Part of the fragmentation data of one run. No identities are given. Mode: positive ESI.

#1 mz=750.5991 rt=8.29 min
moz = [164.010,184.075,203.180,301.138,360.323,413.263,414.268,415.271,585.521,607.502,611.526,705.482,706.486,748.520];
RelativeIntensity = [68,67,52,57,50,999,338,49,41,57,76,103,53,57];

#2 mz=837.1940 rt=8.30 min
moz = [167.054,184.070,200.954,226.953,239.098,299.065,301.057,355.071,356.064,357.057,652.606,770.518,778.570,837.195];
RelativeIntensity = [28,154,33,73,32,56,31,60,35,42,45,30,27,999];

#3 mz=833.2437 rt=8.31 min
moz = [167.055,184.074,225.043,239.092,240.102,299.061,300.060,355.067,356.065,357.065,359.022,360.026,373.081,415.044];
RelativeIntensity = [155,999,151,428,104,470,162,712,317,189,148,98,103,168];

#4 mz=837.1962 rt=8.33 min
moz = [184.075,225.042,226.953,239.095,299.060,300.063,301.057,355.071,356.067,362.931,652.557,770.506,776.591,837.195];
RelativeIntensity = [168,26,44,50,42,41,34,54,49,28,24,28,26,999];

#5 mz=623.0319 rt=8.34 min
moz = [226.952,331.954,351.959,393.974,413.977,415.970,455.989,475.992,477.987,539.940,540.004,541.011,558.020,623.034];
RelativeIntensity = [174,160,169,353,191,205,149,223,455,141,954,147,411,999];

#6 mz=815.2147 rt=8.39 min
moz = [167.055,184.073,185.077,225.044,226.949,239.095,285.010,299.062,300.064,355.069,356.073,357.071,359.027,373.077];
RelativeIntensity = [96,999,119,45,48,241,58,256,74,298,149,70,71,79];

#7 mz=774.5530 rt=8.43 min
moz = [120.971,164.008,184.072,185.077,200.950,226.953,232.916,310.928,336.923,368.880,731.490,732.500,772.479,772.523];
RelativeIntensity = [148,202,999,228,274,324,155,141,131,135,145,111,153,129];

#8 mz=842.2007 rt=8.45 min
moz = [184.072,200.955,226.955,362.934,368.879,655.622,770.502,771.491,838.074,838.205,839.190,840.056,840.198,842.191];
RelativeIntensity = [384,81,206,47,50,32,49,36,41,415,999,64,740,125];

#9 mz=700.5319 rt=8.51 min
moz = [95.083,158.966,174.953,184.073,200.925,200.959,226.954,234.915,306.276,337.271,360.320,430.832,561.521,562.511];
RelativeIntensity = [56,116,47,999,39,78,378,40,61,224,41,65,150,53];

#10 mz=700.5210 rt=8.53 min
moz = [158.963,184.074,185.075,200.950,226.951,306.276,337.269,338.276,362.878,397.257,430.836,561.467,561.533,562.527];
RelativeIntensity = [55,999,37,116,319,78,130,68,40,59,52,40,140,61];

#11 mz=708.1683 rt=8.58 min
moz = [158.967,174.954,184.040,184.075,185.078,200.952,226.952,232.914,325.165,336.920,368.885,370.925,378.893,563.523];
RelativeIntensity = [95,182,91,999,240,446,222,212,80,111,78,79,84,88];

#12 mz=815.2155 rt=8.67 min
moz = [167.057,184.074,200.952,225.042,226.952,239.095,240.090,285.002,299.063,355.065,356.075,359.030,360.024,373.079];
RelativeIntensity = [179,999,164,116,64,215,77,88,365,333,110,150,86,66];

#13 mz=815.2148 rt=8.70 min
moz = [167.058,184.074,185.080,200.951,225.042,239.094,285.012,299.059,300.068,303.018,355.070,356.072,359.024,360.026];
RelativeIntensity = [281,999,96,265,154,276,101,342,102,76,331,130,129,95];

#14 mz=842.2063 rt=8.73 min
moz = [158.968,184.072,185.072,200.952,226.951,227.956,336.930,362.852,362.932,368.878,838.198,839.199,840.192,842.195];
RelativeIntensity = [53,193,33,121,240,48,69,44,54,37,608,999,774,225];

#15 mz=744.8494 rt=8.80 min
moz = [135.007,158.945,158.966,167.972,184.073,200.954,226.918,226.954,270.980,336.927,404.847,404.912,405.840,471.340];
RelativeIntensity = [98,87,110,70,247,999,90,249,77,347,78,141,92,72];

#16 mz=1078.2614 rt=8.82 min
moz = [158.967,201.958,216.917,226.900,226.954,252.870,336.935,362.916,404.913,430.925,462.875,598.851,804.482,1078.267];
RelativeIntensity = [177,58,96,53,290,52,119,67,74,55,65,66,53,999];

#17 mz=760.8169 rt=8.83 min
moz = [135.006,158.965,184.028,184.073,185.078,200.955,216.895,216.927,226.948,336.914,352.806,352.892,420.843,420.875];
RelativeIntensity = [69,114,57,999,99,124,49,156,311,49,60,74,46,46];

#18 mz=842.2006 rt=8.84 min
moz = [158.965,184.072,200.953,226.953,310.933,336.920,362.871,362.914,362.941,430.924,436.869,838.201,839.193,840.196];
RelativeIntensity = [54,157,128,422,47,72,45,71,69,46,46,470,999,831];

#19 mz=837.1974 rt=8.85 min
moz = [158.965,167.057,184.073,200.951,225.047,226.948,239.095,299.063,301.062,355.068,356.067,357.066,430.915,837.194];
RelativeIntensity = [33,49,49,32,30,152,47,70,47,51,36,45,29,999];

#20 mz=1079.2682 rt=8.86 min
moz = [158.964,200.955,216.921,218.927,226.954,362.915,368.884,804.540,806.561,1076.938,1077.001,1077.105,1077.271,1079.263];
RelativeIntensity = [147,120,59,64,444,66,78,60,60,60,61,73,999,912];

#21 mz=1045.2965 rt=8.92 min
moz = [158.968,200.957,218.921,226.952,294.938,299.071,336.931,357.065,359.028,362.932,404.921,430.921,432.876,1045.300];
RelativeIntensity = [114,228,115,859,89,85,122,112,79,146,82,101,78,999];

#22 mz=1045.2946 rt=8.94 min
moz = [158.962,200.954,226.951,301.074,336.925,355.069,356.071,357.075,362.927,430.911,431.089,436.877,566.884,1045.294];
RelativeIntensity = [50,135,590,63,74,60,55,61,100,163,67,56,63,999];

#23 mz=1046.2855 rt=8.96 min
moz = [158.966,200.958,216.922,226.952,336.925,356.076,362.924,368.884,373.092,378.915,404.910,430.908,472.902,1046.293];
RelativeIntensity = [216,65,81,372,111,65,123,66,67,62,66,71,72,999];

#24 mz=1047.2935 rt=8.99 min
moz = [158.966,200.957,216.922,226.950,294.935,336.926,378.919,404.915,405.906,430.910,640.832,780.542,1045.293,1047.291];
RelativeIntensity = [82,60,38,316,52,178,69,52,40,41,59,43,980,999];

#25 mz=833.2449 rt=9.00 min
moz = [167.054,184.072,200.955,225.042,226.951,239.092,285.003,299.060,355.069,356.067,357.069,359.025,416.029,429.093];
RelativeIntensity = [515,668,300,225,513,758,186,777,999,514,243,367,187,171];

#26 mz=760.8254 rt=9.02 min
moz = [158.967,184.032,184.073,185.079,200.952,216.925,218.920,226.915,226.951,284.906,352.899,362.915,420.793,420.870];
RelativeIntensity = [70,34,999,87,33,185,40,33,275,31,27,26,28,29];

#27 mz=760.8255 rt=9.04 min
moz = [158.966,174.961,184.073,185.083,200.946,216.926,218.921,226.955,310.916,336.916,352.896,352.926,420.878,422.858];
RelativeIntensity = [114,29,999,70,166,195,54,321,30,54,55,32,41,36];

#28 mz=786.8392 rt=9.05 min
moz = [158.967,174.955,184.075,200.954,226.953,242.932,310.894,310.928,336.933,378.830,378.906,446.859,446.899,514.896];
RelativeIntensity = [173,254,999,397,450,154,87,483,113,94,195,101,98,95];

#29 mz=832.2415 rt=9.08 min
moz = [158.960,167.051,184.076,200.949,216.924,226.952,239.085,299.064,355.069,356.071,359.019,362.928,373.078,415.028];
RelativeIntensity = [186,173,307,275,354,701,376,490,999,300,273,228,190,186];

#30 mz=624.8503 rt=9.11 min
moz = [158.964,200.948,216.921,218.915,226.952,413.977,455.986,477.988,540.008,558.020,621.851,621.929,622.027,623.029];
RelativeIntensity = [152,120,116,39,166,41,51,128,148,36,41,55,999,231];

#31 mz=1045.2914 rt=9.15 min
moz = [158.969,200.955,226.952,299.056,355.060,359.028,362.926,371.079,404.916,430.912,472.902,540.879,780.536,1045.294];
RelativeIntensity = [27,31,173,37,39,35,57,32,33,79,30,28,27,999];

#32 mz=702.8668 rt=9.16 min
moz = [158.967,174.951,184.074,185.077,200.950,216.932,218.923,226.951,227.943,294.936,296.899,327.223,362.926,561.531];
RelativeIntensity = [182,35,272,55,47,50,26,999,24,41,28,25,86,32];

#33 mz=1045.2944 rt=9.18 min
moz = [158.967,200.951,226.949,299.062,355.059,356.074,357.065,359.029,362.925,371.098,372.111,429.095,430.910,1045.289];
RelativeIntensity = [74,63,265,67,95,61,51,53,140,60,57,67,89,999];

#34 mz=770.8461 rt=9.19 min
moz = [135.007,158.963,184.077,200.949,226.951,227.950,286.038,294.935,362.838,362.926,370.891,430.848,430.908,500.988];
RelativeIntensity = [53,292,54,161,999,105,55,93,54,213,40,55,55,39];

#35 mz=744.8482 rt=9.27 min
moz = [135.005,158.963,184.075,200.953,201.955,216.927,226.918,226.954,270.948,270.979,336.923,404.911,412.853,742.514];
RelativeIntensity = [33,107,32,999,48,70,44,216,59,44,482,61,32,32];

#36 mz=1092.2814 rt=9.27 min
moz = [158.967,200.950,226.953,270.978,299.058,336.928,362.935,378.914,429.086,430.916,446.893,488.865,514.914,1092.286];
RelativeIntensity = [75,62,618,93,71,96,124,92,62,93,80,58,58,999];

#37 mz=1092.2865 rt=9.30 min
moz = [135.004,158.961,200.944,226.952,299.069,362.915,410.839,420.889,430.922,446.907,503.839,582.843,650.839,1092.293];
RelativeIntensity = [45,173,73,317,68,112,49,63,77,50,44,53,46,999];

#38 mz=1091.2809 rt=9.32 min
moz = [158.962,200.952,226.953,237.085,355.062,356.070,357.068,362.912,378.915,420.875,430.901,446.904,582.866,1091.278];
RelativeIntensity = [102,53,330,88,54,68,71,85,55,63,75,60,69,999];

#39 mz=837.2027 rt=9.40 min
moz = [158.965,167.055,169.058,200.955,226.952,270.974,294.938,355.069,356.077,357.063,362.925,430.841,430.907,837.201];
RelativeIntensity = [210,43,39,157,999,70,90,61,75,62,442,66,158,806];

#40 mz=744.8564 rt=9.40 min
moz = [134.988,158.958,184.072,200.952,201.951,216.924,226.947,269.990,270.974,336.928,404.916,472.889,512.728,703.419];
RelativeIntensity = [33,54,98,999,33,58,127,29,88,186,39,30,27,26];

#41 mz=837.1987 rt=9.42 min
moz = [158.968,200.950,216.931,226.900,226.951,294.935,299.061,301.062,359.030,362.927,394.890,430.878,430.919,837.206];
RelativeIntensity = [111,78,53,45,999,85,107,64,57,314,53,59,164,670];

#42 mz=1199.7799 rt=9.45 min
moz = [200.954,216.926,226.953,352.842,376.909,420.895,430.918,488.896,556.875,624.868,625.884,972.730,1197.755,1199.785];
RelativeIntensity = [22,17,68,10,10,13,20,12,11,11,11,10,52,999];

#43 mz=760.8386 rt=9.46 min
moz = [158.966,184.076,185.068,200.956,216.922,218.922,226.952,270.981,336.926,352.889,354.898,362.926,420.892,422.886];
RelativeIntensity = [173,999,85,147,308,136,630,109,82,155,109,84,84,63];

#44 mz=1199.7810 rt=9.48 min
moz = [226.952,227.959,242.949,362.932,420.878,430.909,489.907,556.829,556.865,583.877,760.811,880.825,1197.744,1199.779];
RelativeIntensity = [97,16,16,22,32,23,16,17,35,21,17,20,29,999];

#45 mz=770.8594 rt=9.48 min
moz = [158.962,184.077,200.952,226.951,227.950,228.959,258.915,294.911,302.217,336.929,362.868,362.927,430.909,437.005];
RelativeIntensity = [198,48,116,999,43,46,45,40,30,32,37,260,150,30];

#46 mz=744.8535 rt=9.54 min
moz = [135.004,158.967,184.075,200.952,201.962,218.923,226.951,268.933,270.977,326.895,336.927,336.982,404.913,472.888];
RelativeIntensity = [122,98,56,999,48,49,236,100,89,39,372,37,172,62];

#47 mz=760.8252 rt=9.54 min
moz = [125.000,158.964,184.073,200.955,216.918,218.921,226.954,227.948,270.982,284.906,352.897,362.923,420.878,422.889];
RelativeIntensity = [77,160,753,234,319,194,999,57,98,48,158,68,139,60];

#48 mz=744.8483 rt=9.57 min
moz = [135.004,158.967,184.070,200.952,216.923,226.954,268.948,270.979,336.927,338.968,362.935,394.897,404.910,406.953];
RelativeIntensity = [48,59,57,999,73,195,38,98,212,32,34,26,87,29];

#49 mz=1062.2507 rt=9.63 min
moz = [158.965,200.956,216.920,226.950,336.923,362.935,378.885,378.914,420.888,430.914,447.906,556.875,582.867,1062.253];
RelativeIntensity = [213,175,188,999,87,170,77,127,105,121,81,101,87,326];

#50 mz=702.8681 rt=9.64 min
moz = [158.965,159.967,162.057,184.074,200.950,216.927,226.953,227.947,294.936,362.928,363.950,430.909,561.533];
RelativeIntensity = [300,29,32,31,50,43,999,37,55,122,23,42,29];

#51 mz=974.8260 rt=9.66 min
moz = [158.965,200.950,216.922,226.952,294.944,336.923,362.882,362.926,364.926,404.908,420.897,430.908,498.909,566.884];
RelativeIntensity = [239,118,93,999,164,76,55,472,56,49,81,324,68,123];

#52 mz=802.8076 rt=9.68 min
moz = [158.966,184.076,200.954,216.925,218.920,226.954,270.982,294.939,324.894,336.935,352.887,362.922,430.890,436.866];
RelativeIntensity = [219,50,253,73,59,999,88,104,46,50,52,150,54,42];

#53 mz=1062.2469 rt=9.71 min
moz = [158.966,200.955,216.921,226.954,270.986,310.921,362.924,373.071,394.895,420.869,430.918,488.880,624.839,1062.232];
RelativeIntensity = [390,102,203,591,127,121,103,87,129,129,157,117,104,999];

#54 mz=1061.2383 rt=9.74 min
moz = [134.999,158.960,226.953,243.937,311.013,352.901,362.931,380.957,514.883,556.853,582.878,634.850,651.882,1061.234];
RelativeIntensity = [77,123,726,77,76,140,138,115,80,86,155,74,88,999];

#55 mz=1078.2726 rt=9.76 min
moz = [158.968,200.950,216.916,226.953,270.981,294.936,336.919,362.932,420.884,430.911,530.872,532.865,634.858,1078.267];
RelativeIntensity = [210,377,93,999,159,92,148,239,120,191,118,101,107,981];

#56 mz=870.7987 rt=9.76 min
moz = [158.968,200.952,216.919,226.950,227.954,228.955,270.979,294.933,310.943,326.891,336.929,362.933,394.893,430.904];
RelativeIntensity = [100,180,71,999,57,51,94,77,57,68,63,163,77,123];

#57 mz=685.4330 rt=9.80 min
moz = [685.433];
RelativeIntensity = [999];

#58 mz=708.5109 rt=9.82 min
moz = [158.967,200.951,226.946,439.191,495.222,495.263,496.270,551.322,552.329,607.390,608.397,609.408,663.460,664.396];
RelativeIntensity = [185,350,215,192,289,999,329,768,235,776,299,173,423,150];

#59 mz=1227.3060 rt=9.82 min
moz = [226.953,227.956,294.938,355.063,362.922,371.102,430.911,498.899,559.515,560.512,566.891,685.432,1225.307,1227.310];
RelativeIntensity = [487,57,143,76,284,46,289,57,102,47,48,104,864,999];

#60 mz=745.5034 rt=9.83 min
moz = [184.074,200.950,216.921,226.945,268.845,269.988,270.972,336.923,338.885,362.922,404.908,685.430,686.392,686.438];
RelativeIntensity = [59,999,72,313,59,77,273,463,61,59,140,393,106,260];

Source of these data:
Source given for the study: animalia
Mass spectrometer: maXis
Preparation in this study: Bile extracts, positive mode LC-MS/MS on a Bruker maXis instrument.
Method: positive mode LC-MS/MS, maXis
Material: bile
Study: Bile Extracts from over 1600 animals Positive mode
